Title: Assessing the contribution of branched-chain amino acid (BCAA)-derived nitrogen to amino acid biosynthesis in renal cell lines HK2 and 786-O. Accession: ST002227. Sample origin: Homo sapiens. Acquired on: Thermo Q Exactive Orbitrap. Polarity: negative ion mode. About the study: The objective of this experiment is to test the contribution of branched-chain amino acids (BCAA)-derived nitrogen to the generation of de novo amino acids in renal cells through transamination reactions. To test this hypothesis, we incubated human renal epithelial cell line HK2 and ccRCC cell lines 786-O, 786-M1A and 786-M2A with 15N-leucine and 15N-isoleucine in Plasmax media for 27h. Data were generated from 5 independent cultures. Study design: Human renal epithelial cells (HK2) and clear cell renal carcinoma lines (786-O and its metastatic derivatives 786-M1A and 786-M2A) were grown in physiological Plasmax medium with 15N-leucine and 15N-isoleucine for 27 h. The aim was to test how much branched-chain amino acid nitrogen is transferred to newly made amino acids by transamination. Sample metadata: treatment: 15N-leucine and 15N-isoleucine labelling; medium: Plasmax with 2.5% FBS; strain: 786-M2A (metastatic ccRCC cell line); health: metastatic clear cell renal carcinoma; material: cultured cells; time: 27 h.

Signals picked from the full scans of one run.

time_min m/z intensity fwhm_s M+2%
20.59 416.841 1.1e5 7 -
20.59 118.926 9.9e4 5 -
20.59 154.959 8.0e4 128 -
20.59 440.858 6.8e4 9 -
20.59 238.888 6.6e4 5 -
20.59 410.824 5.3e4 7 -
20.61 148.961 5.9e4 131 -
20.63 95.980 2.4e5 8 -
20.66 115.003 7.2e4 14 -
20.68 191.019 1.5e5 198 -
20.70 94.964 1.4e5 197 -
20.70 125.899 1.2e5 10 -
20.72 84.009 4.2e5 9 -
20.74 121.029 6.3e5 7 -
20.79 134.961 2.7e5 198 -
20.79 95.980 2.6e5 9 -
20.81 120.972 4.1e5 23 -
20.83 96.969 8.4e5 14 -
20.83 165.019 2.7e5 241 -
20.83 219.166 5.9e4 13 -
20.85 190.918 9.2e4 129 -
20.87 84.009 4.2e5 7 -
20.87 125.900 1.4e5 10 -
20.87 115.003 7.2e4 9 -
20.90 85.029 1.6e5 26 -
20.92 116.035 6.2e4 239 -
20.96 96.969 7.7e5 5 -
20.96 121.029 6.1e5 19 -
20.98 105.936 5.1e5 16 -
20.98 78.919 1.5e5 9 -
20.98 125.900 1.4e5 6 -
21.00 84.009 4.0e5 14 -
21.00 80.917 2.2e5 38 -
21.02 95.980 2.7e5 16 -
21.02 107.934 2.4e5 18 -
21.05 143.107 8.5e5 100 -
21.05 157.123 8.2e5 16 -
21.07 146.965 5.8e5 21 -
21.07 138.019 5.3e5 19 -
21.09 123.902 4.1e5 14 -
21.15 284.267 5.9e4 10 -
21.15 281.248 5.8e4 26 -
21.17 96.969 7.2e5 12 -
21.17 78.919 2.2e5 10 -
21.17 125.900 1.8e5 13 -
21.22 98.024 2.3e5 170 -
21.26 157.123 8.4e5 13 -
21.26 105.936 8.1e5 12 -
21.26 146.965 6.5e5 10 -
21.26 121.029 6.0e5 9 -
21.26 123.902 5.6e5 10 -
21.26 138.019 5.6e5 10 -
21.26 80.916 2.9e5 17 -
21.26 76.970 1.8e5 35 -
21.28 142.917 1.9e5 245 -
21.28 140.919 1.8e5 216 -
21.30 107.934 4.2e5 15 -
21.30 235.121 9.2e4 25 -
21.30 355.186 5.5e4 23 -
21.35 78.919 2.3e5 12 -
21.37 125.900 2.1e5 13 -
21.39 138.019 5.5e5 9 -
21.43 157.123 8.3e5 10 -
21.46 144.975 7.6e5 104 -
21.46 272.882 3.9e5 5 -
21.46 102.056 1.8e5 87 -
21.46 273.882 6.2e4 33 -
21.50 80.917 2.6e5 32 -
21.57 157.123 8.7e5 22 -
21.57 138.019 5.7e5 19 -
21.59 125.900 2.8e5 27 -
21.61 123.902 7.6e5 43 -
21.63 167.851 5.6e5 88 -
21.67 83.036 8.4e4 76 -
21.76 169.849 7.9e5 50 -
21.78 107.934 5.7e5 9 -
21.80 205.159 2.9e5 27 -
21.82 171.968 5.6e4 109 -
21.84 121.029 6.4e5 30 -
21.91 157.123 8.7e5 18 -
21.91 138.019 5.9e5 10 -
21.93 94.993 6.8e5 27 -
21.93 107.934 5.9e5 7 -
21.93 125.900 2.7e5 43 -
21.95 84.009 4.6e5 69 -
22.00 361.863 6.0e4 105 -
22.02 169.849 7.1e5 9 -
22.02 76.970 1.7e5 47 -
22.04 121.029 6.3e5 9 -
22.06 123.902 7.5e5 8 -
22.06 447.832 5.7e4 36 -
22.08 107.934 5.8e5 13 -
22.08 78.919 1.6e5 5 -
22.13 129.092 4.1e5 201 -
22.13 80.917 2.1e5 16 -
22.13 414.846 5.3e4 140 -
22.15 146.965 8.5e5 8 -
22.15 121.029 6.3e5 8 -
22.19 219.166 7.0e4 18 -
22.21 102.056 1.7e5 16 -
22.26 169.849 6.3e5 18 -
22.28 123.902 7.0e5 12 -
22.30 146.965 8.6e5 7 -
22.30 157.123 8.5e5 9 -
22.30 121.029 6.3e5 37 -
22.30 118.918 1.1e5 14 -
22.32 308.881 8.4e4 45 -
22.34 138.019 6.0e5 9 -
22.36 146.965 7.2e5 6 -
22.39 94.992 4.1e5 6 -
22.39 341.868 6.1e4 66 -
22.43 123.902 7.5e5 41 -
22.47 146.965 8.1e5 8 -
22.52 76.970 1.6e5 14 -
22.60 157.123 8.9e5 14 -
22.60 107.934 5.9e5 31 -
22.69 138.019 6.1e5 18 -
22.69 156.942 2.9e5 26 -
22.71 146.965 8.3e5 18 -
22.75 84.009 4.9e5 23 -
22.75 76.970 1.5e5 14 -
22.77 125.900 2.7e5 39 -
22.86 157.123 8.5e5 5 -
22.95 138.019 6.4e5 13 -
23.01 76.970 1.5e5 17 -
23.03 157.123 8.7e5 12 -
23.05 138.019 6.0e5 12 -
23.05 107.934 5.6e5 26 -
23.05 103.999 1.6e5 63 -
23.07 123.902 7.0e5 12 -
23.10 144.975 4.7e5 36 -
23.20 195.905 3.0e5 5 -
23.20 272.882 2.9e5 5 -
23.20 192.911 1.0e5 8 -
23.20 196.903 7.7e4 12 -
23.20 606.778 6.2e4 57 -
23.20 114.934 5.4e4 8 -
23.25 157.123 8.8e5 9 -
23.25 84.009 4.1e5 10 -
23.27 76.970 1.5e5 9 -
23.29 118.918 9.4e4 7 -
23.33 311.890 8.5e4 133 -
23.38 76.970 1.5e5 8 -
23.40 98.024 2.3e5 93 -
23.44 138.019 6.1e5 6 -
23.44 129.092 4.1e5 23 -
23.48 102.056 1.9e5 80 -
23.50 84.009 4.3e5 19 -
23.50 116.900 5.9e4 18 -
23.59 138.019 6.0e5 10 -
23.59 107.934 5.7e5 5 -
23.63 76.970 1.5e5 8 -
23.68 144.975 4.6e5 5 -
23.68 116.928 3.2e5 37 -
23.70 84.009 4.5e5 53 -
23.76 138.019 6.3e5 25 -
23.79 152.035 2.1e5 327 -
23.83 107.934 5.7e5 18 -
23.83 154.947 5.0e5 172 -
23.83 85.029 1.6e5 171 -
23.85 129.092 4.0e5 6 -
23.91 144.975 4.7e5 34 -
23.94 98.024 2.2e5 70 -
23.96 146.965 6.8e5 35 -
24.00 107.934 5.4e5 13 -
24.00 94.993 1.6e5 31 -
24.00 85.029 1.6e5 43 -
24.02 157.123 8.8e5 12 -
24.02 94.038 1.6e5 433 -
24.04 121.029 6.4e5 78 -
24.09 134.061 1.6e5 409 -
24.11 76.970 1.6e5 5 -
24.15 219.140 5.3e4 5 -
24.17 121.029 6.3e5 10 -
24.17 138.019 6.0e5 8 -
24.20 157.123 8.9e5 10 -
24.20 107.934 5.2e5 13 -
24.28 76.970 1.5e5 10 -
24.32 116.928 2.5e5 31 -
24.37 138.019 6.2e5 12 -
24.37 129.092 4.2e5 40 -
24.43 121.029 5.9e5 9 -
24.43 94.993 1.1e5 5 -
24.45 138.019 6.2e5 5 -
24.45 107.934 5.2e5 8 -
24.52 121.029 5.8e5 5 -
24.52 154.947 5.0e5 10 -
24.52 94.993 1.1e5 23 -
24.54 146.965 7.0e5 30 -
24.54 76.970 1.6e5 13 -
24.63 107.934 5.3e5 16 -
24.69 144.975 4.3e5 28 -
24.69 103.999 3.1e5 101 -
24.78 138.019 6.4e5 21 -
24.80 107.934 5.2e5 8 -
24.80 154.947 5.1e5 13 -
24.86 138.019 6.3e5 9 -
24.88 94.993 9.9e4 8 -
24.91 121.029 6.1e5 26 -
24.91 107.934 4.9e5 7 -
24.97 144.975 4.4e5 7 -
